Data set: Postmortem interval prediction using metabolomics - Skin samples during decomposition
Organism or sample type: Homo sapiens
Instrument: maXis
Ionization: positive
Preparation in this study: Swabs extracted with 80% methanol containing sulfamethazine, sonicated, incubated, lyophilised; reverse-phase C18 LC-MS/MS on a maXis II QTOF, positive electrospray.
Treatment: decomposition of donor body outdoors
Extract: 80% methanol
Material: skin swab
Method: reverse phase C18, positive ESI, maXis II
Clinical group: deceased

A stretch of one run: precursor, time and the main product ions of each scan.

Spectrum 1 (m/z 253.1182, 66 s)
mz,INTENSITY
253.1176,100
247.0810,24
85.1075,18
243.0421,17
166.0809,16
104.9928,16
95.0401,15
194.0792,14
123.1192,14
167.0591,14
127.1187,12
217.0851,12
236.1071,11
120.0732,10

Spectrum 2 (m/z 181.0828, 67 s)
mz,INTENSITY
181.0855,100
95.0540,14
129.0878,10
139.9660,9
165.0981,9
177.9816,9
163.1075,9
165.1147,8
85.8736,7
159.9626,7
164.0687,7

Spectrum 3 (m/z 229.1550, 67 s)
mz,INTENSITY
149.0612,100
105.0365,84
168.1413,49
95.0806,48
211.0959,46
86.0995,41
184.1233,40
116.0727,38
84.0804,32
116.0608,28
164.1416,27
212.0904,27
168.0615,26
150.0432,25

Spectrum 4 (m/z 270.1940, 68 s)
mz,INTENSITY
270.1934,100
211.1428,44
116.0701,18
137.0482,14
211.0921,13
192.0667,12
225.2001,12
233.2244,11
109.0816,11
215.0720,11
254.1754,10
251.2097,10
207.0446,9
252.2005,9

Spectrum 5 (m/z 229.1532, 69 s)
mz,INTENSITY
229.1516,100
116.0733,45
211.0984,43
149.0547,32
105.0360,26
173.1270,24
117.0941,16
109.0928,15
150.9533,15
195.0350,15
183.1143,14
170.0897,14
212.0882,13
111.0441,13

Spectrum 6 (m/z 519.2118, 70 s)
mz,INTENSITY
205.0962,100
188.0692,90
189.0804,16
337.0997,14
188.0258,10
159.0924,8
206.0860,8
207.1108,7
190.0697,6
168.1113,5
349.0703,5
393.0590,5
517.2288,4
204.0752,4

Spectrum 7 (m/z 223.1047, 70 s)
mz,INTENSITY
223.1010,100
166.0839,47
177.1039,34
205.0959,28
101.1113,22
178.0763,16
167.0938,15
186.0918,14
120.0765,14
181.1029,14
167.0670,12

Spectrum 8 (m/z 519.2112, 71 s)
mz,INTENSITY
205.0956,100
188.0695,72
189.0774,11
206.0953,7
146.0613,7
337.1106,7
207.1106,5
159.0359,3
174.8720,3
285.0959,3
149.0474,3
307.1201,3
251.1261,3
375.0974,3

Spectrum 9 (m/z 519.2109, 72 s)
mz,INTENSITY
205.0959,100
188.0706,77
205.0673,18
207.1063,16
206.1010,16
189.0660,14
205.0474,12
146.0647,11
337.0786,9
517.2480,7
337.1121,5
105.0351,5
159.0910,4
408.2091,4

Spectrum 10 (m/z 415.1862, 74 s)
mz,INTENSITY
205.0955,100
188.0698,91
233.0764,19
261.1057,19
415.1843,10
175.0113,9
189.0830,8
231.1700,8
365.1141,8
120.0836,7
264.9963,7
185.0431,7
260.1519,7
223.1033,6

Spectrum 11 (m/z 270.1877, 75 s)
mz,INTENSITY
270.1902,100
211.1455,51
224.0440,16
209.1844,15
254.1678,15
268.2245,13
165.0933,13
113.0501,13
111.1171,12
229.1304,12
98.0522,11
225.1646,11
248.1034,11
164.9836,11

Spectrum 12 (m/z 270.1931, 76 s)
mz,INTENSITY
270.1925,100
211.1441,66
215.0179,22
211.1033,21
228.1779,19
109.0901,16
113.0607,14
223.1597,14
183.1469,13
116.0665,12
210.1558,12
241.0626,12
252.9730,11
243.0619,10

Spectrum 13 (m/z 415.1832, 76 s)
mz,INTENSITY
188.0716,100
205.0944,85
105.0315,15
206.1044,12
233.0791,11
115.0765,9
189.0213,9
203.0272,9
205.0385,8
172.1329,8
188.0390,8
189.0584,7
267.1017,7
208.0698,7

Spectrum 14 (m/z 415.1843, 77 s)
mz,INTENSITY
205.0968,100
188.0674,88
233.0798,19
206.0684,8
204.9223,7
188.1106,7
413.1802,7
413.1417,7
286.0117,7
261.1103,6
86.0746,6
206.0889,6
205.0061,6
230.0679,6

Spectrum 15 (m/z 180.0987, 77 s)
mz,INTENSITY
134.0916,100
95.0810,31
86.0992,30
91.0488,25
105.0235,21

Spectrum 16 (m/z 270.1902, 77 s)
mz,INTENSITY
270.1910,100
211.1391,25
251.1308,13
229.2182,13
105.0356,11
211.0973,10
115.0713,10
161.0717,10
234.2361,9
129.0890,9
112.0456,8
126.0614,8
149.0618,8
157.1237,8

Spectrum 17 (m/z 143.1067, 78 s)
mz,INTENSITY
125.0941,100
143.1037,84
107.0839,38
97.0999,16
125.0637,16
91.0577,11
84.9614,6
98.0382,4

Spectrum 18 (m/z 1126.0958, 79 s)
mz,INTENSITY
205.0954,100
188.0689,64
921.9927,22
206.0984,11
923.0065,6
189.0742,6
677.9869,4
921.8467,4
921.9069,4
207.1134,3
190.0811,3
350.9799,3
566.9766,3
789.9531,2

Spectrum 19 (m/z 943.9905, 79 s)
mz,INTENSITY
943.9922,100
188.1315,12
472.1424,10
528.1010,10
316.2294,10
770.0775,10
621.9368,9
400.1871,7
337.1094,6
453.0839,5
525.3178,5
754.1730,5
685.2870,5
780.9672,4

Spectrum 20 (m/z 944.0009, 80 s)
mz,INTENSITY
632.4711,100
723.1084,85
425.1805,84
168.0637,81
532.5287,76
625.1617,72
625.0026,69
337.1130,68
213.0499,64
784.2934,64
940.8382,60
425.6719,55
569.0195,52
393.0551,51

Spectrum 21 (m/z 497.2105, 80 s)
mz,INTENSITY
337.1000,100
337.0638,17
261.1076,14
338.1110,13
287.1878,5
98.0965,5
365.1404,4
181.0882,4
491.0822,4
375.1120,3
462.2116,3
336.9873,3
478.1096,3
338.0748,3

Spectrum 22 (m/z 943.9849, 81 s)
mz,INTENSITY
943.9899,100
262.1113,10
359.0192,10
303.1504,9
543.8038,9
300.1704,8
339.2266,7
535.8810,7
394.1138,7
284.3121,7
544.9561,7
621.9107,6
785.2476,6
682.9760,5

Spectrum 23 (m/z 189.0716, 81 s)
mz,INTENSITY
118.0648,100
146.0633,92
189.0716,73
132.0360,47
144.0602,42
172.1396,40
145.0715,39
155.0697,34
147.0520,33
99.0341,17
143.0723,17

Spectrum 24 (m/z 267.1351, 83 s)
mz,INTENSITY
247.0894,100
235.1425,83
203.1172,56
245.0411,56
109.9995,54
231.1191,53
249.1221,48
183.0779,44
221.1387,44
249.1455,41
166.0813,30
227.0596,29
250.2439,16

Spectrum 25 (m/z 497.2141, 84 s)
mz,INTENSITY
337.0999,100
338.1067,21
261.0987,12
339.1183,6
233.0823,5
478.2055,4
365.1458,4
291.9940,4
278.0893,3
410.0940,3
341.1189,3
259.0900,3
455.2571,3
303.1157,3

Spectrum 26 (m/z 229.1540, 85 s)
mz,INTENSITY
229.1564,100
116.0727,51
149.0649,22
149.0441,15
105.0238,13
191.1734,13
155.1049,12
173.1095,11
117.0148,10
175.1389,10
183.1149,10
160.0948,9
204.9654,9
211.0598,9

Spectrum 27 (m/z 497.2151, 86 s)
mz,INTENSITY
337.1051,100
338.1070,15
337.0328,10
261.0933,7
365.1218,5
171.0777,4
149.0643,4
257.1334,3
341.0943,3
366.1232,3
190.0900,3
236.1171,2
213.0163,2
234.1251,2

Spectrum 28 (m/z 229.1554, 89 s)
mz,INTENSITY
116.0707,100
149.0624,75
212.1696,22
105.0038,20
211.0833,20
218.0765,18
86.1012,16
109.0624,14
177.0873,14
211.1082,13
92.0492,13
211.1755,11
186.9530,9

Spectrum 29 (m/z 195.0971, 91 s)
mz,INTENSITY
120.0795,100
177.1192,94
109.0311,88
135.0484,78
108.0880,71
177.0735,67
109.1062,60
184.1470,57
158.1040,50

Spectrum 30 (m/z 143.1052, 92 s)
mz,INTENSITY
115.0568,100
85.0516,92
97.1083,81
127.1093,71
125.0895,56

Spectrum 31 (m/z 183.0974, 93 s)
mz,INTENSITY
183.0990,100
97.0666,7
159.9015,5
131.9470,4
159.9530,4
165.0573,4
113.9434,4
177.9793,4
166.0862,4
167.1030,4
131.9687,4
97.1048,3
140.9348,1

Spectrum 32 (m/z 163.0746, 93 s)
mz,INTENSITY
105.0321,100
145.0860,50
115.0613,20
152.8108,9

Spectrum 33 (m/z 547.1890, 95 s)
mz,INTENSITY
337.1043,100
233.0765,20
338.1089,15
231.1722,8
337.0254,4
229.1496,3
340.1057,3
234.0735,2
343.0829,2
338.0391,2
339.1138,2
339.0808,2
149.0508,2

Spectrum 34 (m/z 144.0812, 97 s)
mz,INTENSITY
144.0779,100
125.1024,15
122.0126,12
97.0612,10
125.0613,8
125.0824,3

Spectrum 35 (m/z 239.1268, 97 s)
mz,INTENSITY
163.0722,100
239.1295,55
105.0354,40
117.0826,26
133.0679,17
177.0827,16
233.0714,15
120.0800,14
141.0156,12
95.0855,12
213.0273,12
107.0478,12
151.0865,12
135.1210,11

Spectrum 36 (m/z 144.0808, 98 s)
mz,INTENSITY
144.0806,100
122.0185,26
125.0960,19
97.1016,17
125.1132,12
122.0021,8
107.0803,7
117.0728,7

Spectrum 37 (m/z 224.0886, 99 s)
mz,INTENSITY
149.0536,100
183.0997,98
161.0989,74
172.9567,67
107.0275,64
76.0411,56
178.0672,52
165.1183,50
218.1154,49
107.0474,44
164.1614,15

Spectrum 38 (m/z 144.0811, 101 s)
mz,INTENSITY
144.0812,100
125.0998,20
84.9587,6
126.9654,6
125.0656,6
117.9779,6
101.0396,5
88.0409,5
122.0043,3

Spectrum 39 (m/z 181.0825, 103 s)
mz,INTENSITY
181.0837,100
159.9689,27

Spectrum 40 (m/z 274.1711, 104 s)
mz,INTENSITY
274.1714,100
257.1173,24
157.0827,16
211.1447,16
165.9892,16
119.0438,15
272.1858,15
129.0235,15
259.1093,15
228.1666,14
224.1325,14
133.0581,13
257.0797,13
257.2366,12

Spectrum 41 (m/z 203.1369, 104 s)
mz,INTENSITY
203.1399,100
128.0722,30
85.0661,28
184.1750,28
188.0718,24
120.0610,24
86.0900,21
125.0559,21
185.1173,21
84.0790,19
132.0899,19
132.1065,19
90.0638,19
157.1115,19

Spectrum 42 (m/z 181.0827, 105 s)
mz,INTENSITY
181.0821,100
129.1020,13
112.0786,10
159.9730,10
105.0414,9
109.0980,7
123.0403,7
158.9738,6
97.9666,6
159.0474,5
107.0505,4
138.0871,4
165.1314,3

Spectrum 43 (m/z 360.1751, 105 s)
mz,INTENSITY
163.0753,100
175.1201,21
105.0300,20
360.1733,18
257.0522,17
358.2102,15
230.1330,13
205.1347,11
86.1009,11
165.0677,11
222.0573,11
95.0832,10
196.1056,10
286.1518,10

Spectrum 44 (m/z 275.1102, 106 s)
mz,INTENSITY
275.1116,100
228.1551,18
173.1103,17
213.0620,15
259.1214,15
84.0781,14
157.0942,13
188.0911,12
272.1356,12
175.1057,12
240.0087,12
148.0804,11
203.1515,11
257.1452,11

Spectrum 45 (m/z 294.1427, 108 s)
mz,INTENSITY
166.0797,100
182.0796,40
120.0767,38
292.1330,28
194.1175,26
223.1183,23
160.1219,22
189.1254,22
277.2041,22
124.0485,21
129.0675,19
87.0569,19
137.0533,18
136.0751,18

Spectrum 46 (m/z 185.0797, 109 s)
mz,INTENSITY
167.1079,100
165.9890,80
158.0597,76
168.1294,64
158.1107,59
166.0499,46
166.0249,38
167.0381,34

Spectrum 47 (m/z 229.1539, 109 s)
mz,INTENSITY
116.0699,100
211.0999,76
149.0626,74
118.0810,32
86.0919,26
212.0869,24
226.9941,24
100.0712,24
105.0323,23
95.0850,22
213.1626,19
195.0917,18
213.0113,17
101.0610,17

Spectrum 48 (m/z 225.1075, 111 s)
mz,INTENSITY
225.1105,100
107.0461,61
182.1273,41
164.0673,38
125.1018,27
207.0932,23
209.1237,22
185.0449,20
159.9645,20
200.9343,19
177.1312,18
98.9226,17
153.0561,15
196.1031,12

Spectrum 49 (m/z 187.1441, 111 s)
mz,INTENSITY
187.1414,100
169.1317,19
146.0586,17
170.1169,16
170.1431,14
99.0735,13
158.0558,12
144.1305,9
168.1080,9
157.8510,9
142.1310,8
172.1017,7
149.1115,7
85.9209,3

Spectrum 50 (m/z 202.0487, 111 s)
mz,INTENSITY
159.0598,100
139.0602,98
158.0365,98
160.0358,87
124.0903,73
156.1054,71
167.0927,53

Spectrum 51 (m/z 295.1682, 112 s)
mz,INTENSITY
295.1679,100
166.0820,92
166.0466,76
105.0244,73
136.0713,71
114.0549,60
223.1110,58
277.1560,55
111.0832,50
196.1313,50
119.0836,49
243.2169,49
120.0914,48
249.0524,48

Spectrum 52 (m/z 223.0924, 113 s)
mz,INTENSITY
223.0930,100
164.0702,30
186.0514,18
158.0608,14
121.0586,11
185.9773,8
84.0808,7
165.0566,7
131.0438,7
206.0763,7
105.0700,6
207.0896,6
205.0744,6
204.0749,6

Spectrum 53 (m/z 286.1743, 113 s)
mz,INTENSITY
155.0840,100
116.0713,40
229.1462,26
127.0844,25
173.0844,24
167.1435,23
156.0780,22
95.0750,21
117.0670,21
171.1161,20
268.1174,20
116.0311,19
213.0819,19
245.1011,19

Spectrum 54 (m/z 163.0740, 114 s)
mz,INTENSITY
163.0727,100
105.0259,13
91.0513,9
145.0942,8
118.0383,8
139.9852,5

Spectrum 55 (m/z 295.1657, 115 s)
mz,INTENSITY
295.1640,100
136.0793,55
166.0932,28
181.9970,25
145.0699,21
268.0806,21
91.0517,21
232.0977,21
114.0662,20
215.0234,20
255.2377,20
239.1544,19
140.0379,19
292.9108,18

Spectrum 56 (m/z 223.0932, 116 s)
mz,INTENSITY
223.0929,100
164.0691,11
121.0663,6
205.0795,4
118.0656,3
200.9630,3
158.0708,3
99.0288,3
129.1002,3
207.1586,3
204.0671,3
211.1651,3
124.9428,2
136.0795,2

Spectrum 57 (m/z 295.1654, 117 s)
mz,INTENSITY
136.0780,100
114.0634,87
86.0997,71
102.9704,67
256.2311,61
136.0976,59
157.1374,58
173.1278,57
234.1032,57
217.1380,55
223.1293,52
129.0898,51
204.0668,50
229.0532,50

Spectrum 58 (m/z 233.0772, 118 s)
mz,INTENSITY
233.0779,100
231.1739,3
118.0868,3
97.0598,2
163.1267,2
118.0737,2
138.0762,2
119.0947,2
196.1022,2
127.8941,2
203.0437,2
231.1477,1
214.1519,1
128.9707,1

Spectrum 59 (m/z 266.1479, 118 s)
mz,INTENSITY
120.0793,100
245.0505,34
215.0579,23
87.1050,21
219.1107,20
250.1528,20
130.0754,19
203.1161,19
168.0781,18
219.0932,18
203.0549,17
243.0338,16
159.0833,16
118.0842,16

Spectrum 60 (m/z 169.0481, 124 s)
mz,INTENSITY
169.0472,100
141.0568,21
109.0316,12
126.0341,8
111.0091,7
84.0587,6
105.0336,6
109.0702,5
167.0564,5
95.0521,4
123.0733,4
104.9590,3
